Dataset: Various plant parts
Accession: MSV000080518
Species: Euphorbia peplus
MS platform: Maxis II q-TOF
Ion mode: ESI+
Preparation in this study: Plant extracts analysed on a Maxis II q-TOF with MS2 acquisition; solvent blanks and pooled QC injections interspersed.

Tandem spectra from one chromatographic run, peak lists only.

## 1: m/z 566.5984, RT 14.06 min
DOMINANT:
508.539
INTERMEDIATE:
313.171, 508.595, 509.556
MINOR:
85.100, 112.074, 149.097, 251.170, 266.142, 267.169, 281.289, 337.172, 508.612, 547.449

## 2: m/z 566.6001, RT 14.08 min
DOMINANT:
508.539
INTERMEDIATE:
299.294, 313.180, 509.547
MINOR:
89.059, 151.102, 155.099, 202.115, 225.121, 227.109, 267.186, 506.473, 529.432, 549.444

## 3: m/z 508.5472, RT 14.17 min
DOMINANT:
508.545
MINOR:
149.095, 209.126, 295.164, 297.181, 313.182, 314.181, 489.410, 489.437, 490.411

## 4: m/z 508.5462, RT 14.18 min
DOMINANT:
508.544
MINOR:
239.148, 295.166, 297.183, 313.177, 471.392, 489.412, 490.426

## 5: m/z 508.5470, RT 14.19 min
DOMINANT:
508.543
MINOR:
267.174, 295.168, 297.181, 313.179, 489.415, 490.412, 491.406, 491.440

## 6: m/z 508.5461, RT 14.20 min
DOMINANT:
508.542
MINOR:
88.075, 149.098, 295.167, 297.184, 313.178, 314.178, 489.416, 490.421, 491.418

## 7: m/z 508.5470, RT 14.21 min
DOMINANT:
508.543
MINOR:
149.097, 279.170, 283.172, 295.170, 313.176, 489.421, 490.413, 491.413

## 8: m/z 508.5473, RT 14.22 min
DOMINANT:
508.543
MINOR:
109.064, 269.179, 295.158, 297.188, 313.178, 489.411, 490.417, 506.328

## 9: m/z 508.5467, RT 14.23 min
DOMINANT:
508.543
MINOR:
233.179, 313.179, 463.281, 489.414, 491.416

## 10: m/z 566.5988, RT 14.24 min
DOMINANT:
508.541
INTERMEDIATE:
177.118, 507.381, 509.548
MINOR:
83.024, 121.063, 142.166, 267.174, 279.177, 281.295, 313.183, 327.331, 508.365, 508.397

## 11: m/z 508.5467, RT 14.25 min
DOMINANT:
508.543
MINOR:
88.075, 142.935, 295.170, 297.188, 313.181, 489.414, 490.425

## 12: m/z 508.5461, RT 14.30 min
DOMINANT:
508.544
MINOR:
88.078, 133.091, 149.098, 197.090, 225.077, 295.173, 297.181, 313.182, 471.400, 489.417, 490.418, 491.408, 491.438

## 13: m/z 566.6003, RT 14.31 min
DOMINANT:
508.547
INTERMEDIATE:
313.176, 509.542
MINOR:
95.086, 133.084, 279.168, 283.236, 295.164, 548.445, 549.431, 549.509

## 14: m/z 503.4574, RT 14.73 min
DOMINANT:
88.076, 441.293, 442.296
INTERMEDIATE:
119.090, 121.099, 447.266, 489.403
MINOR:
82.986, 168.040, 203.182, 365.691, 421.302, 442.358, 443.308

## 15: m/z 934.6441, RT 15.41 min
DOMINANT:
527.298, 693.360, 749.424, 750.428, 934.639
INTERMEDIATE:
259.167, 471.235, 528.300, 581.236, 637.301, 694.366, 731.413, 805.486, 806.490

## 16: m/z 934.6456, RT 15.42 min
DOMINANT:
527.299, 637.300, 693.363, 749.425, 750.428, 934.640
INTERMEDIATE:
415.173, 471.237, 528.302, 581.235, 694.367, 731.415, 805.488, 806.491

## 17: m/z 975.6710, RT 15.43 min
DOMINANT:
975.663
INTERMEDIATE:
297.185, 315.195
MINOR:
159.082, 177.087, 185.096, 201.130, 205.122, 213.128, 255.141, 269.189, 279.174, 287.195, 961.573

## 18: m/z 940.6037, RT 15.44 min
DOMINANT:
940.599
INTERMEDIATE:
529.304, 696.370, 751.434, 752.435, 937.647, 938.660
MINOR:
472.238, 528.305, 530.301, 640.311, 695.369, 734.417, 808.503

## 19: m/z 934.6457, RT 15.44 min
DOMINANT:
527.299, 693.363, 749.426, 934.642
INTERMEDIATE:
415.175, 471.237, 528.302, 581.237, 637.300, 694.367, 731.415, 750.429, 805.488
MINOR:
638.303

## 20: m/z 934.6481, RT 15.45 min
DOMINANT:
693.364, 749.427, 934.645
INTERMEDIATE:
471.238, 527.300, 581.239, 637.301, 694.366, 731.415, 750.429, 805.489
MINOR:
415.175, 528.304, 806.493

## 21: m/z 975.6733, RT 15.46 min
DOMINANT:
975.664
MINOR:
149.094, 159.079, 173.093, 205.121, 215.108, 229.118, 241.124, 251.177, 269.188, 279.172, 297.184, 315.195, 749.417

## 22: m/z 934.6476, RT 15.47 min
DOMINANT:
527.301, 693.364, 749.428, 934.644
INTERMEDIATE:
471.238, 581.240, 637.302, 694.368, 731.414, 750.431, 805.490
MINOR:
415.176, 528.303, 806.495

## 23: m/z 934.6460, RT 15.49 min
DOMINANT:
527.299, 637.300, 693.360, 749.424, 750.428, 934.640
INTERMEDIATE:
471.235, 528.302, 581.237, 583.361, 694.364, 731.417, 805.488, 806.486

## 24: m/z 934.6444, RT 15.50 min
DOMINANT:
527.297, 693.364, 749.425, 750.425, 934.637
INTERMEDIATE:
471.234, 528.301, 581.234, 637.300, 694.362, 805.484, 806.488
MINOR:
638.302, 731.413

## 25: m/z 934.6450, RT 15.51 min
DOMINANT:
527.298, 693.359, 749.424, 934.637
INTERMEDIATE:
471.234, 581.239, 637.298, 694.359, 750.425, 805.485, 806.487
MINOR:
528.300, 731.411, 751.430

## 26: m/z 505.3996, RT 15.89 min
DOMINANT:
489.414
INTERMEDIATE:
487.377, 490.414
MINOR:
143.082, 189.088, 302.216, 313.177, 357.244, 375.248, 471.398, 486.292, 488.374, 490.475, 491.412

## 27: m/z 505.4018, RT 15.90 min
DOMINANT:
489.414, 490.419
INTERMEDIATE:
263.129, 487.370
MINOR:
143.087, 189.089, 227.105, 237.130, 245.113, 301.220, 357.236, 375.257, 424.361, 488.380

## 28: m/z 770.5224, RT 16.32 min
DOMINANT:
311.163
INTERMEDIATE:
161.096, 265.159, 283.170, 293.153, 312.167, 593.421, 594.424
MINOR:
275.142, 294.157, 353.172, 371.185, 393.209, 575.405

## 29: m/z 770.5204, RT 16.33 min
DOMINANT:
293.152, 311.164, 593.420
INTERMEDIATE:
265.158, 283.169, 312.165, 594.422
MINOR:
161.095, 275.143, 284.171, 294.155, 353.172, 371.185, 575.405

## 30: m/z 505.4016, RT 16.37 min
DOMINANT:
489.413, 490.412
INTERMEDIATE:
471.395
MINOR:
71.089, 80.948, 143.083, 169.037, 301.217, 371.245, 407.336, 447.344, 475.396, 487.391, 491.402

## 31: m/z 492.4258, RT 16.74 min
DOMINANT:
475.399, 476.400
INTERMEDIATE:
477.399
MINOR:
171.013, 457.381, 458.393, 474.409

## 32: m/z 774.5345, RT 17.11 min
DOMINANT:
313.180
INTERMEDIATE:
295.168, 314.182
MINOR:
149.095, 267.172

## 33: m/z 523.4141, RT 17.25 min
DOMINANT:
523.411
INTERMEDIATE:
465.374
MINOR:
97.025, 217.118, 285.182, 353.240, 354.242, 371.251, 439.316, 447.354, 449.365, 466.371, 505.404, 506.401

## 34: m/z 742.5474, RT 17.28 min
DOMINANT:
251.091, 269.101, 308.149, 311.110, 381.226
INTERMEDIATE:
252.095, 270.104, 309.151, 326.158, 553.372
MINOR:
382.230, 423.239, 438.282, 439.284

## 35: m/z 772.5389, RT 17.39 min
DOMINANT:
293.152, 311.162, 595.433
INTERMEDIATE:
265.157, 283.167, 312.164, 596.436
MINOR:
145.100, 161.095, 237.160, 294.152, 353.171, 371.182, 393.205

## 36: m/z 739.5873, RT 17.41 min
DOMINANT:
308.147
INTERMEDIATE:
309.151, 326.158, 409.380, 438.283, 550.407
MINOR:
251.092, 262.143, 290.134, 306.133, 410.385, 420.272, 439.283, 551.412

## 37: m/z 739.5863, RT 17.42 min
DOMINANT:
308.147
INTERMEDIATE:
309.150, 326.157, 438.280, 550.408
MINOR:
191.178, 251.091, 290.138, 306.133, 409.379, 410.382, 420.274, 439.286, 551.411

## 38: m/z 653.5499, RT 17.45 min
DOMINANT:
225.074, 264.121, 282.132
INTERMEDIATE:
243.085, 262.106, 265.125, 280.116, 355.209, 394.258
MINOR:
192.136, 207.065, 281.118, 283.136, 467.334

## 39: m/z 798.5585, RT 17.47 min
DOMINANT:
293.152, 311.163
INTERMEDIATE:
265.158, 283.167, 312.166, 621.447
MINOR:
161.095, 275.141, 294.155, 353.178, 371.183, 393.206, 603.442, 622.451

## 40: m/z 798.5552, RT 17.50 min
DOMINANT:
293.152, 311.162
INTERMEDIATE:
283.165, 312.165, 371.186, 621.450, 622.451
MINOR:
145.101, 161.096, 189.091, 249.106, 265.160, 294.162, 353.172

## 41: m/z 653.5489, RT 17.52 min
DOMINANT:
264.122, 282.133
INTERMEDIATE:
225.073, 265.126, 283.136, 394.256
MINOR:
190.122, 192.138, 236.128, 262.106, 337.201, 395.261

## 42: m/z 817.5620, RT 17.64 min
DOMINANT:
102.090, 295.166, 345.217, 389.206, 407.217, 631.469
INTERMEDIATE:
88.076, 95.084, 267.173, 313.186, 389.337, 407.339, 410.396, 758.573

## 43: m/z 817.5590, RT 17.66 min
DOMINANT:
88.079, 313.173, 345.219, 389.208, 407.203, 631.466, 817.558
INTERMEDIATE:
109.104, 267.176, 389.335, 409.374, 501.330, 519.336, 699.473

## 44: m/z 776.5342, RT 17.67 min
DOMINANT:
88.076, 267.173, 285.183, 295.169, 313.178, 671.450, 699.480, 700.482
INTERMEDIATE:
225.128, 277.157, 314.175, 331.193, 355.194, 672.465

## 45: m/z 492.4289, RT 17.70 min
DOMINANT:
475.398, 476.400
INTERMEDIATE:
149.060, 167.068, 419.349, 477.401
MINOR:
107.048, 171.014, 457.389, 474.415

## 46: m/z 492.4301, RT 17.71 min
DOMINANT:
475.399, 476.400
INTERMEDIATE:
149.059, 167.070, 419.349, 477.398
MINOR:
107.049, 171.014, 420.353, 457.386, 458.389

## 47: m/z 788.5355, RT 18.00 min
DOMINANT:
83.050, 267.172, 295.167, 313.177, 671.448, 672.455, 711.481, 712.485
INTERMEDIATE:
277.156, 285.182, 296.170, 314.180, 355.187, 373.199

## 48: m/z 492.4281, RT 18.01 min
DOMINANT:
475.397, 476.400
INTERMEDIATE:
477.401
MINOR:
171.014, 223.118, 457.390

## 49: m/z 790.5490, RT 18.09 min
DOMINANT:
267.172, 295.168, 313.178, 671.450, 713.498, 714.501
INTERMEDIATE:
277.157, 285.185, 296.173, 314.180, 331.189, 355.186, 373.202, 672.448

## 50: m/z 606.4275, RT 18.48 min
DOMINANT:
219.174, 563.224
INTERMEDIATE:
163.113, 205.121, 220.177, 537.533, 564.225
MINOR:
149.056, 164.113, 203.185, 219.202, 259.167, 351.303, 415.179

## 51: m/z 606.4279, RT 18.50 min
DOMINANT:
219.174, 563.232
INTERMEDIATE:
149.062, 163.111, 205.122, 220.177, 564.233
MINOR:
105.067, 109.102, 219.100, 259.165, 527.301, 537.548, 563.319

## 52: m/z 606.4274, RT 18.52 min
DOMINANT:
219.173, 563.217
INTERMEDIATE:
83.052, 149.057, 205.120, 220.172, 261.179, 282.310, 415.169, 471.219, 564.228
MINOR:
95.101, 163.113, 163.137

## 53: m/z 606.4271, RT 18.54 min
DOMINANT:
163.110, 219.173, 563.229
INTERMEDIATE:
109.100, 149.059, 205.113, 415.174, 564.230, 564.238
MINOR:
88.075, 107.047, 108.055, 220.173, 472.239

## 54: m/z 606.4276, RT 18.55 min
DOMINANT:
219.175, 563.233
INTERMEDIATE:
163.111, 205.122, 220.180, 564.226
MINOR:
95.090, 113.133, 149.066, 203.111, 219.207, 365.310, 415.184, 565.240

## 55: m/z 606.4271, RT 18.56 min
DOMINANT:
219.174, 563.232
INTERMEDIATE:
107.053, 163.112, 205.119, 261.184, 564.236
MINOR:
203.151, 219.221, 220.177, 415.170, 528.304, 538.537, 565.234

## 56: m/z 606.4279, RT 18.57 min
DOMINANT:
219.175, 563.227
INTERMEDIATE:
107.048, 163.114, 165.090, 205.120, 220.179, 564.228
MINOR:
83.049, 149.060, 164.113, 219.208, 299.311, 565.233

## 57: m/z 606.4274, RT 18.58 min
DOMINANT:
219.176, 563.226
INTERMEDIATE:
87.046, 107.049, 149.058, 163.117, 205.126, 220.176, 564.238, 604.486
MINOR:
88.077, 109.101, 221.177, 471.242

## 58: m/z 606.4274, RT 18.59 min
DOMINANT:
219.175, 563.229
INTERMEDIATE:
107.085, 133.103, 149.060, 163.130, 203.178, 205.125, 220.175, 564.242, 604.488
MINOR:
219.214, 259.161, 563.317

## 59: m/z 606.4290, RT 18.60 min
DOMINANT:
219.175, 563.237
INTERMEDIATE:
109.105, 163.114, 205.119, 220.180, 259.169, 415.180, 564.227
MINOR:
161.130, 265.163, 281.292, 565.237, 604.485

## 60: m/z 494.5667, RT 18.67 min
DOMINANT:
494.565
INTERMEDIATE:
475.397
MINOR:
457.390, 476.400, 477.400

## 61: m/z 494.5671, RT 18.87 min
DOMINANT:
494.565
INTERMEDIATE:
475.399
MINOR:
457.391, 458.382, 474.418, 476.401, 477.395

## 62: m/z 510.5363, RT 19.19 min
DOMINANT:
452.485, 491.421, 492.410
INTERMEDIATE:
149.131, 369.353, 381.338, 453.489, 477.298, 491.463
MINOR:
137.133, 493.421, 494.816, 495.417, 508.573

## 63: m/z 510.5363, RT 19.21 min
DOMINANT:
452.480, 491.414
INTERMEDIATE:
453.478, 477.297, 490.416, 492.409, 508.543, 510.531
MINOR:
129.056, 177.105, 450.473, 478.295, 493.439, 495.333

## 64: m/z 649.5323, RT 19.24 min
DOMINANT:
203.179, 425.377
INTERMEDIATE:
95.085, 109.099, 121.100, 127.112, 135.116, 147.119, 167.106, 189.163, 191.178, 205.193, 217.194, 407.367

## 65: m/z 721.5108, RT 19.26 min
DOMINANT:
721.507
INTERMEDIATE:
663.452
MINOR:
177.165, 191.178, 203.179, 205.192, 217.194, 409.381, 410.388, 425.381, 607.390, 608.388, 664.453

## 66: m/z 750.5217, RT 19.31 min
DOMINANT:
88.077, 663.455, 750.524
INTERMEDIATE:
664.459
MINOR:
89.080, 607.386, 665.463

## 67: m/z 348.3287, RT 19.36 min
DOMINANT:
230.142, 239.233, 290.157, 313.275
INTERMEDIATE:
257.260, 286.302, 304.198, 331.282
MINOR:
97.103, 176.999, 177.097, 248.147, 277.253, 331.329

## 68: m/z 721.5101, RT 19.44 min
DOMINANT:
409.382, 721.505
INTERMEDIATE:
191.179, 410.385, 663.454
MINOR:
95.085, 135.113, 137.131, 177.164, 189.163, 205.193, 217.196, 424.403, 425.375

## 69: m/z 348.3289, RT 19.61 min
DOMINANT:
230.141, 290.161, 313.275, 314.269, 331.324
INTERMEDIATE:
71.088, 97.105, 136.080, 196.144, 239.237, 257.279, 279.199, 315.267, 332.288

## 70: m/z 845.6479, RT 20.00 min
DOMINANT:
165.090, 205.120, 217.120, 367.188, 423.324, 437.339, 585.392, 627.435
INTERMEDIATE:
149.130, 179.106, 369.203, 424.326, 435.322, 845.644
